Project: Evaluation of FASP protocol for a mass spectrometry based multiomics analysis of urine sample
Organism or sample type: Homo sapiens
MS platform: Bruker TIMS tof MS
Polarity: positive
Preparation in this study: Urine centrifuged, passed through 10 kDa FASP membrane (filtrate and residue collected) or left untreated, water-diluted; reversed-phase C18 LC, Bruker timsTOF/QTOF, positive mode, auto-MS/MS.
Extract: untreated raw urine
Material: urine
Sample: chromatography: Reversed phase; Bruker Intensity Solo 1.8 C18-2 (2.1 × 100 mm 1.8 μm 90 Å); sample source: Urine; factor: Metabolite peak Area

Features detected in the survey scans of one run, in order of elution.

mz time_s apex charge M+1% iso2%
278.108 310 2.6e3 - - -
204.063 310 2.0e3 - - -
635.278 310 1.9e3 2 75 -
633.792 310 1.9e3 2 76 -
135.089 310 1.7e3 - - -
316.218 311 9.4e3 1 18 -
334.156 311 4.8e3 1 19 -
163.084 311 4.2e3 - - -
580.202 311 3.5e3 - - -
375.182 311 6.7e3 1 27 -
261.085 311 4.0e3 - - -
176.068 311 3.5e3 - - -
344.176 311 2.0e3 - - -
587.174 311 1.9e3 - - -
301.073 312 6.7e3 1 16 -
169.033 312 4.9e3 - - -
375.134 312 4.3e3 1 19 -
417.119 312 2.0e3 - - -
578.222 312 1.7e3 2 39 -
180.009 312 9.2e3 - - -
55.028 312 6.0e3 - - -
211.105 312 5.6e3 1 17 -
262.088 312 5.0e3 1 16 42
81.032 312 4.5e3 - - -
297.140 312 4.0e3 - - -
320.177 312 3.1e3 - - -
269.109 312 3.0e3 - - -
436.121 312 3.0e3 1 31 -
230.135 312 2.3e3 - - -
496.185 312 2.2e3 1 32 -
292.098 313 7.3e3 - - -
726.822 313 6.4e3 2 79 -
314.080 313 6.1e3 1 23 -
137.043 313 4.8e3 - - -
310.124 313 2.7e3 - - -
360.123 313 2.7e3 - - -
330.113 313 2.0e3 - - -
591.254 313 1.8e3 2 38 -
252.028 313 1.8e3 - - -
197.053 313 1.8e3 - - -
332.165 313 1.8e3 - - -
116.069 313 4.6e3 - - -
462.135 313 2.9e3 1 27 -
291.094 313 2.8e3 - - -
127.048 313 2.6e3 - - -
364.058 313 2.4e3 - - -
266.065 313 2.3e3 - - -
82.039 313 2.0e3 - - -
313.079 313 1.9e3 - - -
290.108 313 1.9e3 - - -
53.013 313 1.8e3 - - -
144.063 313 1.8e3 - - -
389.150 313 1.7e3 - - -
382.130 314 6.1e3 1 26 34
266.146 314 5.0e3 - - -
166.047 314 4.5e3 - - -
267.073 314 4.4e3 1 21 -
86.095 314 4.3e3 - - -
336.114 314 4.3e3 1 21 10
148.037 314 2.9e3 - - -
244.116 314 2.3e3 - - -
281.102 314 2.2e3 - - -
423.154 314 2.1e3 - - -
248.055 314 2.0e3 - - -
197.089 314 2.0e3 - - -
233.088 314 2.0e3 - - -
402.137 314 2.0e3 - - -
80.048 314 2.0e3 - - -
378.134 315 6.6e3 1 22 -
317.202 315 5.6e3 1 19 -
418.126 315 3.8e3 1 17 -
237.083 315 3.3e3 1 15 -
267.120 315 2.9e3 2 38 -
400.141 315 2.0e3 - - -
328.134 315 1.8e3 - - -
411.144 315 1.8e3 - - -
356.165 315 9.6e3 - - -
165.063 315 7.9e3 - - -
302.192 315 5.4e3 - - -
342.077 315 3.8e3 1 24 -
271.071 315 2.6e3 - - -
316.061 315 2.5e3 - - -
394.120 315 2.4e3 - - -
169.094 316 6.1e3 1 16 -
140.032 316 3.5e3 - - -
272.120 316 2.2e3 - - -
286.136 316 2.1e3 - - -
507.258 316 1.7e3 - - -
70.064 316 6.6e3 - - -
438.180 316 6.1e3 1 33 -
182.078 316 3.1e3 - - -
195.110 316 2.8e3 - - -
414.174 316 2.3e3 - - -
174.088 317 9.2e3 - - -
220.059 317 4.0e3 - - -
279.093 317 3.7e3 - - -
283.070 317 2.6e3 - - -
253.113 318 5.7e3 1 13 -
356.092 318 4.2e3 - - -
357.208 318 2.7e3 - - -
